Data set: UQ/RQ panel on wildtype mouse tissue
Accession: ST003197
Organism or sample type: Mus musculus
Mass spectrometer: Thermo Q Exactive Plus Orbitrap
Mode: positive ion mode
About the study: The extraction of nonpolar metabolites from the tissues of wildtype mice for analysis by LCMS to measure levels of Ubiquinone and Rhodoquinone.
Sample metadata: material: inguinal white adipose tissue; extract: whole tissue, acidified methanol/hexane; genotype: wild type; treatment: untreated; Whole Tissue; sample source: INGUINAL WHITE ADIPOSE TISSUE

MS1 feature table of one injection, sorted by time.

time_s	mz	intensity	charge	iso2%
493	834.6	9.2e3	-	-
494	874.8	1.5e4	-	-
494	728.5	9.7e3	-	-
494	879.8	2.4e4	-	-
494	878.7	1.9e4	-	-
494	817.6	1.9e4	-	-
494	611.6	1.3e4	-	-
494	699.5	1.3e4	-	-
494	983.7	1.1e4	-	-
494	943.7	3.3e4	-	-
494	657.5	2.3e4	-	-
494	873.8	1.4e4	-	-
494	829.6	2.2e4	-	-
494	784.6	1.8e4	-	-
494	701.5	1.5e4	-	-
494	697.6	1.3e4	1	-
494	989.7	1.0e4	-	-
494	854.7	9.4e3	-	-
494	646.7	9.0e3	-	-
494	605.5	3.1e4	-	-
494	643.4	2.0e4	-	-
494	975.8	1.1e4	-	-
494	724.5	1.1e4	-	-
494	930.9	1.0e4	-	-
495	905.8	2.0e4	-	-
495	634.5	3.9e4	-	-
495	682.5	1.4e4	-	-
495	700.5	1.0e4	-	-
495	766.5	2.2e4	-	-
495	689.5	1.2e4	-	-
495	613.6	2.6e4	-	-
495	771.6	1.7e4	-	-
495	639.6	1.1e4	-	-
495	859.7	2.2e4	-	-
495	657.5	2.0e4	-	-
495	795.6	1.9e4	-	-
496	843.7	2.2e4	1	-
496	661.5	1.5e4	-	-
496	834.6	8.7e3	-	-
496	628.5	2.3e4	-	-
496	830.6	1.4e4	-	-
496	719.5	1.2e4	-	-
496	668.6	3.6e4	-	-
496	601.5	1.4e4	-	-
496	703.5	1.3e4	-	-
496	641.6	9.9e3	-	-
496	638.6	2.4e4	-	-
496	772.6	1.4e4	-	-
496	957.8	1.2e4	-	-
496	878.8	9.4e3	-	-
496	906.8	1.5e4	-	-
496	880.8	9.0e3	-	-
496	843.7	2.1e4	-	-
496	667.6	1.0e4	-	-
496	987.7	8.9e3	-	-
496	684.4	8.8e3	-	-
497	943.7	3.3e4	-	-
497	604.5	3.1e4	-	-
497	773.6	3.0e4	-	-
497	659.5	2.2e4	1	-
497	657.5	2.2e4	-	-
497	888.7	2.1e4	-	-
497	817.6	1.8e4	-	-
497	874.8	1.7e4	-	-
497	873.7	1.2e4	-	-
497	646.7	1.0e4	-	-
497	714.7	9.2e3	-	-
497	730.6	1.7e4	-	-
497	878.8	1.2e4	-	-
497	944.3	9.3e3	-	-
497	605.5	2.7e4	-	-
497	638.6	2.4e4	-	-
497	843.7	1.7e4	-	-
497	661.5	1.4e4	-	-
497	659.5	1.4e4	-	-
498	817.6	1.5e4	1	-
498	878.8	1.1e4	-	-
498	601.5	2.2e4	1	-
498	646.8	8.9e3	-	-
498	668.6	2.9e4	-	-
498	629.5	2.9e4	-	-
498	657.5	2.2e4	-	-
498	800.6	2.2e4	-	-
498	795.6	1.9e4	-	-
498	771.6	1.8e4	-	-
498	829.6	1.8e4	-	-
498	781.6	1.6e4	-	-
498	656.5	1.4e4	-	-
498	844.7	1.2e4	-	-
498	699.5	1.2e4	-	-
498	639.6	1.1e4	-	-
498	983.7	9.8e3	-	-
498	754.5	9.4e3	-	-
498	850.7	8.8e3	-	-
498	900.8	4.2e4	1	-
498	943.7	3.2e4	-	-
498	610.6	2.6e4	1	-
498	874.8	1.8e4	-	-
498	659.5	1.8e4	-	-
498	688.6	9.8e3	-	-
